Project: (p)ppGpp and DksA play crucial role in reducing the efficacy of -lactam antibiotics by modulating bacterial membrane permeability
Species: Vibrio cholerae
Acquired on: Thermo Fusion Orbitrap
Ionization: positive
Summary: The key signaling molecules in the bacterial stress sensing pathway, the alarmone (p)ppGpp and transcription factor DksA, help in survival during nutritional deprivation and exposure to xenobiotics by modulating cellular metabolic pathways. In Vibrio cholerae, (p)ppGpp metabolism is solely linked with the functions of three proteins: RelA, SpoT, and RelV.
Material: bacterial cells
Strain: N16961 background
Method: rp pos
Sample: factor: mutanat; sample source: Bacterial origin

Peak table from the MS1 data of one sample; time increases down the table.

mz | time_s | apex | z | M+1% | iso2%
171.0628 | 431 | 4.5e3 | - | - | -
751.3783 | 433 | 3.1e4 | - | - | -
583.3042 | 433 | 1.7e4 | - | - | -
404.1768 | 433 | 1.6e4 | - | - | -
428.7606 | 433 | 1.3e4 | - | - | -
372.2183 | 433 | 1.2e4 | - | - | -
395.5655 | 433 | 1.1e4 | - | - | -
583.9735 | 433 | 7.8e3 | - | - | -
93.0700 | 433 | 5.9e3 | - | - | -
394.3470 | 433 | 4.9e3 | - | - | -
126.0550 | 433 | 3.9e3 | - | - | -
415.2540 | 435 | 3.8e4 | - | - | -
508.2405 | 435 | 2.2e4 | - | - | -
279.1704 | 435 | 2.2e4 | - | - | -
460.2395 | 435 | 9.5e3 | - | - | -
506.2672 | 435 | 9.4e3 | - | - | -
235.0942 | 435 | 8.7e3 | - | - | -
174.1125 | 435 | 8.4e3 | - | - | -
432.5161 | 435 | 5.6e3 | - | - | -
128.1071 | 435 | 5.5e3 | - | - | -
507.9419 | 435 | 4.5e3 | - | - | -
148.9758 | 437 | 1.7e4 | - | - | -
472.3495 | 437 | 1.0e4 | - | - | -
123.0034 | 437 | 8.3e3 | - | - | -
116.0166 | 437 | 5.1e3 | - | - | -
161.0961 | 437 | 5.0e3 | - | - | -
149.0962 | 437 | 4.1e3 | - | - | -
195.0997 | 437 | 4.1e3 | - | - | -
236.6784 | 439 | 4.1e4 | 2 | 24 | -
374.2287 | 439 | 3.2e4 | - | - | -
155.0295 | 439 | 2.4e4 | - | - | -
419.2447 | 439 | 2.2e4 | 3 | 57 | -
431.2502 | 439 | 1.6e4 | - | - | -
572.2918 | 439 | 1.5e4 | - | - | -
548.9553 | 439 | 1.3e4 | - | - | -
628.3634 | 439 | 1.2e4 | - | - | -
421.9031 | 439 | 1.1e4 | - | - | -
413.2760 | 439 | 1.0e4 | - | - | -
357.2497 | 439 | 8.0e3 | - | - | -
590.2680 | 440 | 2.8e4 | 2 | 49 | -
